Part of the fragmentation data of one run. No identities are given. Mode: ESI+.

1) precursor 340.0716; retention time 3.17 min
dominant (>60%): 256.015. minor (5-25%): 258.012. trace (<5%): 322.064.

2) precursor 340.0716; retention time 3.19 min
dominant (>60%): 255.953. major (25-60%): 322.333. minor (5-25%): 281.152,323.312,253.139,280.241. trace (<5%): 296.122,282.105,258.028,308.952,271.036,243.068,183.200,304.330.

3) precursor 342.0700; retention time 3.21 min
dominant (>60%): 258.053. major (25-60%): 324.102,283.006,325.165. minor (5-25%): 311.090,268.276,282.032,256.994,185.122,299.931,263.196,201.068,296.252,255.736.

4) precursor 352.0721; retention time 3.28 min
dominant (>60%): 320.181. major (25-60%): 334.401,270.194,333.212,320.972. minor (5-25%): 277.212,265.230,218.223,222.262,295.768,308.324,251.208,196.208,316.286.

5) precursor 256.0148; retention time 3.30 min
dominant (>60%): 238.149. minor (5-25%): 143.154,239.179,169.079,197.768,196.004,219.102,156.169. trace (<5%): 237.135,215.006,220.212,214.015,126.051,142.119.

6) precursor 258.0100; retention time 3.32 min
dominant (>60%): 258.012. trace (<5%): 142.159.

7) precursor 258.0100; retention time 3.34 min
dominant (>60%): 240.269. major (25-60%): 241.183,184.183,229.285,216.206,212.210. minor (5-25%): 165.189,197.939,160.126,249.054,196.222,211.173,186.230,213.174.

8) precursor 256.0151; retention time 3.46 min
dominant (>60%): 238.235. minor (5-25%): 143.171,196.250,237.187,228.236,239.256,156.155,221.192. trace (<5%): 214.165,158.162,157.147.

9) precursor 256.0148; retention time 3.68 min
dominant (>60%): 238.141. minor (5-25%): 143.169,239.246,196.182,170.161,197.115. trace (<5%): 169.150,156.129,85.055,184.206,240.024.

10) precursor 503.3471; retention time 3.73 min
dominant (>60%): 485.291,264.205. major (25-60%): 486.414,420.964,280.295,442.995,459.078,265.319,416.215. minor (5-25%): 397.284,467.193,419.122,403.090,281.268.

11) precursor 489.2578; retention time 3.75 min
dominant (>60%): 471.327. major (25-60%): 472.259,453.401,407.024. minor (5-25%): 443.390,480.841,403.355,390.937,445.240,375.276,431.275,454.263,237.167,462.905.

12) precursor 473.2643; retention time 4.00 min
dominant (>60%): 437.283,455.250. major (25-60%): 417.288,415.272. minor (5-25%): 413.279,427.380,385.280,357.403,419.373,429.126,456.552,414.440,199.161,391.281.

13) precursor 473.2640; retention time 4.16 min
dominant (>60%): 415.174,417.332. major (25-60%): 455.246,413.081,356.916,431.812. minor (5-25%): 397.305,388.886,402.468,416.197,387.775,359.122,414.166,309.202.

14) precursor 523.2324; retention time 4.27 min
dominant (>60%): 465.064. major (25-60%): 504.460,505.267,462.997. minor (5-25%): 487.063,385.330,407.067,438.942,479.368,440.933,485.162,389.205. trace (<5%): 496.273,512.015.

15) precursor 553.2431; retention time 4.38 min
dominant (>60%): 495.143. minor (5-25%): 465.103,466.155. trace (<5%): 535.406.

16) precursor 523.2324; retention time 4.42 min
dominant (>60%): 465.241. minor (5-25%): 463.051,504.477,505.601,485.286,433.301. trace (<5%): 487.177,464.220,441.106.

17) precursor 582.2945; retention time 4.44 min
dominant (>60%): 495.190,439.128. minor (5-25%): 369.182,195.042,313.120. trace (<5%): 181.026.

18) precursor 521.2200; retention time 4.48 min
dominant (>60%): 502.519. major (25-60%): 503.475. minor (5-25%): 264.314,439.122,504.375,463.196,485.176,512.259. trace (<5%): 477.066,280.305,299.249,461.107,265.313,451.222.

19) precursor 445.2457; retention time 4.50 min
dominant (>60%): 427.331,271.188. major (25-60%): 429.236,399.389. minor (5-25%): 409.223,428.410,387.208,385.197,362.926,436.766,360.232,403.258,333.167,386.455.

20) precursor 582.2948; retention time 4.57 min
dominant (>60%): 495.190. major (25-60%): 439.128. minor (5-25%): 369.182,195.042,313.120. trace (<5%): 283.109.

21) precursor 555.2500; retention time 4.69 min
dominant (>60%): 497.149. major (25-60%): 496.189,537.271,495.118. minor (5-25%): 555.246,472.877,519.154,547.079,469.990,538.602,471.180,466.245,529.098. trace (<5%): 361.314.

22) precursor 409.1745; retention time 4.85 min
dominant (>60%): 391.413,338.321. major (25-60%): 326.938,392.328,373.291,348.980. minor (5-25%): 324.093,351.035,390.387,289.142,236.148,217.202,347.231,111.086.

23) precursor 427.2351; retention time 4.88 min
dominant (>60%): 409.339,344.848. major (25-60%): 368.954,391.266,367.062,269.116. minor (5-25%): 408.664,383.152,315.196,410.341,313.289,338.998,185.150,129.035.

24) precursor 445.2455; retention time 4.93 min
dominant (>60%): 427.308,428.981. major (25-60%): 387.103,271.242,362.996,409.310,385.051. minor (5-25%): 436.793,399.297,360.953,401.113,363.989,391.363,373.301.

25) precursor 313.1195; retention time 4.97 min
dominant (>60%): 257.026. major (25-60%): 175.024. minor (5-25%): 295.144,271.135,227.091,253.191,277.047,226.148,205.077,296.335,239.227. trace (<5%): 281.232,213.134,267.241.

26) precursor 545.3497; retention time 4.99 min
dominant (>60%): 487.202,527.436,485.103. major (25-60%): 501.229,462.906,489.242,460.704,518.906. minor (5-25%): 486.129,510.139,455.277,437.495,378.933,499.257.

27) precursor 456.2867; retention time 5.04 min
dominant (>60%): 371.120. major (25-60%): 438.378,396.135,398.228,369.245. minor (5-25%): 439.299,397.180,412.149,375.025,356.970,421.108,339.165,399.195,410.227.

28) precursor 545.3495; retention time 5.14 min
dominant (>60%): 485.076,527.327,487.401,501.186. major (25-60%): 488.916,486.740,528.238,469.271,455.474,519.112,526.481,443.906,460.006,453.134.

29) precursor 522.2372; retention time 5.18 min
dominant (>60%): 449.200. major (25-60%): 503.492,504.589. minor (5-25%): 505.221,466.228,513.533,348.318,347.209,437.030,448.275. trace (<5%): 462.195,467.262,478.058,265.287.

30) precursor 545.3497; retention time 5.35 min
dominant (>60%): 527.579,485.077,463.068. major (25-60%): 491.523,487.249,132.081,526.482. minor (5-25%): 486.483,501.107,184.044,460.136,528.478,427.824,128.970.

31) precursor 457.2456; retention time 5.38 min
dominant (>60%): 439.326. major (25-60%): 397.096,399.232. minor (5-25%): 341.211,372.144,421.351,415.347,369.313,357.126,401.197,375.088,440.278,343.112,393.313.

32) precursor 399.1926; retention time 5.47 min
dominant (>60%): 299.172,343.123. minor (5-25%): 199.044,381.380,339.201. trace (<5%): 341.168,255.184.

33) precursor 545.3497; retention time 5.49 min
dominant (>60%): 487.138,527.439,485.126. major (25-60%): 357.191,489.144. minor (5-25%): 509.569,183.937,447.095,471.735,337.315,500.934,511.814,463.077,385.386.

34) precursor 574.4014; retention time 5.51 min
dominant (>60%): 375.172,431.235. minor (5-25%): 487.297,184.072,410.851,128.953,434.818,104.107. trace (<5%): 554.350,121.939,284.702,112.986.

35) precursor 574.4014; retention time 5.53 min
dominant (>60%): 487.232. major (25-60%): 431.205. minor (5-25%): 556.424,493.018,555.757,516.304,514.148,557.473,515.054,489.139. trace (<5%): 517.233,529.566,375.158,492.104.

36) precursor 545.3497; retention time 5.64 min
dominant (>60%): 527.420,485.307. major (25-60%): 487.203,460.416,526.597,461.166,528.212,513.178,463.144. minor (5-25%): 536.753,509.432,529.675,388.345,184.169.

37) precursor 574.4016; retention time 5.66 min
dominant (>60%): 375.172,431.235. minor (5-25%): 487.297,319.108,537.061,128.954,236.128,185.021,485.197,97.902,205.095. trace (<5%): 330.964,184.065.

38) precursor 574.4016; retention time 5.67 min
dominant (>60%): 487.274. major (25-60%): 431.207. minor (5-25%): 556.382,488.910,471.233,516.153,557.477,514.259,493.084,515.147,458.271,491.917. trace (<5%): 278.272,555.552.

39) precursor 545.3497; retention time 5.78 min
dominant (>60%): 484.976,527.696,526.807,184.006. major (25-60%): 457.775,487.408,185.159,489.230,360.052,372.170,186.000,463.016. minor (5-25%): 460.410,488.100.

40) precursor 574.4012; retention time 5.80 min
dominant (>60%): 375.172,431.234. minor (5-25%): 487.296,485.201,319.111. trace (<5%): 516.223,274.076,519.692,398.401,491.278,139.110,315.915,367.152,540.810.

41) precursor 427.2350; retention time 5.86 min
dominant (>60%): 409.324,345.157,269.241. major (25-60%): 368.652,408.476,369.282,128.952. minor (5-25%): 399.325,391.145,287.108,313.220,343.261,311.119,419.083.

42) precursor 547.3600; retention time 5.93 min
dominant (>60%): 529.460,530.458,487.263,547.359. major (25-60%): 538.668,465.181,488.330,455.312,528.720. minor (5-25%): 489.169,475.253,511.390,502.796,431.327.

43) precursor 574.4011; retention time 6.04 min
dominant (>60%): 375.171,431.235. minor (5-25%): 487.297. trace (<5%): 245.050,144.137,257.284.

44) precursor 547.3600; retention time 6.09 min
dominant (>60%): 529.557,487.256. major (25-60%): 530.420,488.363,528.697. minor (5-25%): 489.497,432.344,465.043,460.398,431.346,516.893,449.191,503.113,511.516.

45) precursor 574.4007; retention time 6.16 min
dominant (>60%): 375.171,431.234. minor (5-25%): 487.296. trace (<5%): 436.923,545.352,385.260,536.925,319.110,265.227,501.001,560.724,277.042.

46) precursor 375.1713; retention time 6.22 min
dominant (>60%): 319.109. major (25-60%): 375.172,263.047.

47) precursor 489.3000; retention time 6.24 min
dominant (>60%): 377.178,376.175. minor (5-25%): 321.116,320.113,433.241,375.169,319.107.

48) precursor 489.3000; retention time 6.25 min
dominant (>60%): 433.202. major (25-60%): 432.246. minor (5-25%): 377.156,376.174,472.331. trace (<5%): 431.234,471.216.

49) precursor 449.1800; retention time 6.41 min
dominant (>60%): 243.018,117.010. major (25-60%): 147.020,165.031. minor (5-25%): 417.159,213.007,361.096,179.047,449.186,149.036,353.187,197.057,387.148,371.198.

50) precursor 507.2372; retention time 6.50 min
dominant (>60%): 489.451,498.898. major (25-60%): 488.484,447.196,383.306. minor (5-25%): 449.291,471.215,184.067,425.137,490.307,371.326,419.281,422.757,463.230.

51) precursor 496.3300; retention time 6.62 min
dominant (>60%): 478.295. minor (5-25%): 477.367,184.030,185.022,186.053,104.068. trace (<5%): 476.315,479.349.

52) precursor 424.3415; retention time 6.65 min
dominant (>60%): 424.339,245.178. major (25-60%): 263.219,365.260. minor (5-25%): 269.138,283.145,175.132,255.134,179.096,189.132,161.141,309.223,295.248,281.136.

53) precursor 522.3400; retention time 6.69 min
dominant (>60%): 184.073. major (25-60%): 185.077,186.078. trace (<5%): 504.336,104.107.

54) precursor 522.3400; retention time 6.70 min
dominant (>60%): 504.387,184.096. major (25-60%): 185.075. minor (5-25%): 186.088,503.413. trace (<5%): 502.430.

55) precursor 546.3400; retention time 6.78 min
dominant (>60%): 184.073. major (25-60%): 104.107,185.077. minor (5-25%): 186.078,546.346,105.110,528.336.

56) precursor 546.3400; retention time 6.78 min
dominant (>60%): 527.411,528.377. major (25-60%): 184.102. minor (5-25%): 185.091. trace (<5%): 186.099,526.501.

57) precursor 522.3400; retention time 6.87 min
dominant (>60%): 184.073. major (25-60%): 104.107,185.077. minor (5-25%): 186.078,522.346,105.110,504.336.

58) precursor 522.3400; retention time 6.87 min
dominant (>60%): 504.321. major (25-60%): 503.363,184.030. minor (5-25%): 185.021,186.051. trace (<5%): 502.307.

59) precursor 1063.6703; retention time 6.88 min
dominant (>60%): 544.310,520.313. major (25-60%): 647.404,623.417. minor (5-25%): 502.316,543.337,526.308,542.348,534.329,558.322.

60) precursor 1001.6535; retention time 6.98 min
dominant (>60%): 184.073,104.107. major (25-60%): 482.324,520.339. minor (5-25%): 464.313,502.328. trace (<5%): 258.110.

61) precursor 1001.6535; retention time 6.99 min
dominant (>60%): 520.391,482.335. major (25-60%): 623.447,585.496. minor (5-25%): 502.349,464.321,534.402,496.375.

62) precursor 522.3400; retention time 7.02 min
dominant (>60%): 184.073. major (25-60%): 104.107,185.077,186.078,522.345. minor (5-25%): 105.110,504.335.

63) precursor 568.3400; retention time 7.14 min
dominant (>60%): 509.263,146.982. major (25-60%): 363.289,568.336. minor (5-25%): 385.271. trace (<5%): 104.107.

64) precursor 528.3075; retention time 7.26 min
dominant (>60%): 469.216. major (25-60%): 510.240,387.224. trace (<5%): 511.352.

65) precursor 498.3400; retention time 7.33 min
dominant (>60%): 184.073. major (25-60%): 185.077,186.078. trace (<5%): 104.107.

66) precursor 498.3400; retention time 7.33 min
dominant (>60%): 480.355,184.082. major (25-60%): 185.061,479.390,186.060. trace (<5%): 478.457.

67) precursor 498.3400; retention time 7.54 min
dominant (>60%): 184.073. major (25-60%): 104.107,185.077. minor (5-25%): 186.078,498.346,105.110,480.336. trace (<5%): 479.333.

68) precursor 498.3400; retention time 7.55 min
dominant (>60%): 479.383. major (25-60%): 480.346. minor (5-25%): 184.093,185.086,104.115.

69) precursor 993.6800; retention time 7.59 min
dominant (>60%): 184.073,497.343,104.107. major (25-60%): 498.346,496.340. minor (5-25%): 185.077,105.110,479.333,478.329,480.336,186.078.

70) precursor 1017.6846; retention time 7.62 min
dominant (>60%): 184.073. major (25-60%): 496.339. minor (5-25%): 104.107,522.355. trace (<5%): 478.329.

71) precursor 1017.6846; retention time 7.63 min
dominant (>60%): 522.315,496.305. major (25-60%): 625.439. minor (5-25%): 478.291,504.320,510.297,679.328,536.336. trace (<5%): 958.621.

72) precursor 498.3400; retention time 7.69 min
dominant (>60%): 184.073. major (25-60%): 104.107,185.077,186.078,498.345. minor (5-25%): 105.110,480.335.

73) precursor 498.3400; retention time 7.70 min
dominant (>60%): 480.368. major (25-60%): 479.398. minor (5-25%): 184.090,185.094,186.104,104.117. trace (<5%): 478.388.

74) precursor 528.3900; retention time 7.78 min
dominant (>60%): 184.073. major (25-60%): 104.107,528.396. minor (5-25%): 510.378. trace (<5%): 192.178,483.043,383.834,362.224.

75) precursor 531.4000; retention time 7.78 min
dominant (>60%): 184.073,531.405. major (25-60%): 104.107,185.077,186.078. minor (5-25%): 513.395,105.110.

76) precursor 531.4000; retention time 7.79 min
dominant (>60%): 513.434. major (25-60%): 512.466,184.084. minor (5-25%): 185.101,186.093. trace (<5%): 511.524.

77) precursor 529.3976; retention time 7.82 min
dominant (>60%): 184.073. major (25-60%): 104.107. minor (5-25%): 185.077,512.392,105.110.

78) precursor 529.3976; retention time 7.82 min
dominant (>60%): 512.454. minor (5-25%): 184.127,511.486. trace (<5%): 185.114.

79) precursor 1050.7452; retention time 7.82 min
dominant (>60%): 184.073. major (25-60%): 104.107,529.400,522.356. minor (5-25%): 504.345,511.389.

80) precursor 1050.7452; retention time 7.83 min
dominant (>60%): 529.355,522.313. major (25-60%): 625.403,632.460. minor (5-25%): 504.324,511.374,543.347,536.339. trace (<5%): 528.528.

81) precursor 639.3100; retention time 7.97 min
dominant (>60%): 583.249. major (25-60%): 527.186. minor (5-25%): 582.246,639.311,526.183,394.089,395.091. trace (<5%): 393.086.

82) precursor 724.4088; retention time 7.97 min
dominant (>60%): 581.242. major (25-60%): 637.305. minor (5-25%): 525.183,393.076. trace (<5%): 145.830,469.128,154.060,563.446,348.235,154.110,417.835,375.443,124.141.

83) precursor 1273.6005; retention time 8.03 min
dominant (>60%): 581.242. minor (5-25%): 637.306,525.181,393.085. trace (<5%): 337.027.

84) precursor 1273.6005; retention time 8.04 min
dominant (>60%): 637.278. major (25-60%): 581.208. minor (5-25%): 525.153. trace (<5%): 469.068.

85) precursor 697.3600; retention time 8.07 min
dominant (>60%): 637.397. major (25-60%): 638.417. minor (5-25%): 659.433.

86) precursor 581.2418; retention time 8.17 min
dominant (>60%): 581.242,525.180. major (25-60%): 393.086,337.024. minor (5-25%): 469.117,239.047,147.117. trace (<5%): 295.109.

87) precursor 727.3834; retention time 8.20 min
dominant (>60%): 669.332,613.270. major (25-60%): 369.182. minor (5-25%): 557.205. trace (<5%): 313.121,581.227,727.386.

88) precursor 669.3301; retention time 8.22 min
dominant (>60%): 369.183,613.270. major (25-60%): 557.207,669.333,313.121. minor (5-25%): 614.274,181.027,370.187,283.110,558.210,245.094. trace (<5%): 501.145,339.173,383.199.

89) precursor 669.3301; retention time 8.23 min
dominant (>60%): 613.336. minor (5-25%): 557.319,369.273. trace (<5%): 614.087.

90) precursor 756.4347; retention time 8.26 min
dominant (>60%): 669.331,613.269. major (25-60%): 369.182,557.206. minor (5-25%): 313.120. trace (<5%): 181.027,283.109.

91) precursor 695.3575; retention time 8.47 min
dominant (>60%): 613.234,637.556. major (25-60%): 635.408,677.384,610.368,636.355,592.229,669.218,639.338. minor (5-25%): 611.324,659.371,510.310,634.388,465.364.

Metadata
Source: Homo sapiens
Acquired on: LTQ Velos ETD
Preparation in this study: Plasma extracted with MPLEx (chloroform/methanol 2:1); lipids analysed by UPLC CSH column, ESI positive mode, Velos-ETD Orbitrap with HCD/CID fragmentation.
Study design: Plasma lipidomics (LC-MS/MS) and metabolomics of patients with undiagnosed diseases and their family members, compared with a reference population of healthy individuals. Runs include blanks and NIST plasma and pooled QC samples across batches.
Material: blood plasma
Clinical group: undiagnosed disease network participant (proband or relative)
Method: LC-MS/MS lipidomics, positive mode
Title: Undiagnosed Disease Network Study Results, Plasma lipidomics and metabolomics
